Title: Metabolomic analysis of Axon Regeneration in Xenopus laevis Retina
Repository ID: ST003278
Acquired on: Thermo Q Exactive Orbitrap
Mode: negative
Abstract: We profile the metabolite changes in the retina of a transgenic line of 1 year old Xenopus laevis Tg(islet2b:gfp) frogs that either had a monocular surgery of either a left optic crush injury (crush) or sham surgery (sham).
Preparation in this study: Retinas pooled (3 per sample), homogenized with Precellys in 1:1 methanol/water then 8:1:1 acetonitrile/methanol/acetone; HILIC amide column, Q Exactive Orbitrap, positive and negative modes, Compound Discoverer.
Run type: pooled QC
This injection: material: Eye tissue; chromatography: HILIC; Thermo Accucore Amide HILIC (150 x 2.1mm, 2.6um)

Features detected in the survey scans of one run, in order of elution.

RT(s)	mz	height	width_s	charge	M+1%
698	164.8352	1.0e5	7	1	2
698	132.8667	9.6e4	9	-	-
698	134.8638	5.7e4	29	-	-
698	134.8648	3.6e4	32	-	-
698	155.8731	1.9e4	20	-	-
698	174.9552	1.4e4	10	-	-
698	105.9592	1.3e4	50	-	-
698	187.8603	9.9e3	7	-	-
698	188.9710	9.5e3	7	-	-
698	186.1029	7.8e3	10	-	-
698	208.9340	7.7e3	9	-	-
698	157.8714	7.5e3	24	-	-
698	257.8191	6.0e3	10	-	-
698	255.8219	4.8e3	21	-	-
698	178.8796	4.4e3	25	-	-
698	135.9698	4.1e3	12	-	-
698	189.9309	3.7e3	14	-	-
698	202.9868	3.7e3	14	-	-
698	172.9933	2.7e3	14	-	-
698	158.9776	2.6e3	17	-	-
698	242.9433	2.5e3	14	-	-
698	203.9466	2.5e3	14	-	-
698	162.8348	2.4e3	17	-	-
698	259.8161	2.3e3	10	-	-
698	256.9591	2.2e3	14	-	-
698	104.9525	2.1e3	14	-	-
698	172.8294	1.6e3	14	-	-
698	114.0162	1.5e3	15	-	-
698	87.7191	1.4e3	11	-	-
698	152.8827	1.4e3	14	-	-
698	305.9631	1.3e3	43	-	-
698	224.8031	1.3e3	30	-	-
698	166.9234	1.2e3	14	-	-
698	118.9296	1.1e3	14	-	-
698	232.1086	9.9e2	10	-	-
698	107.9550	9.8e2	20	-	-
698	142.9741	9.2e2	14	-	-
698	307.9608	9.0e2	33	-	-
698	152.9243	6.5e2	42	-	-
700	198.8077	9.0e3	12	-	-
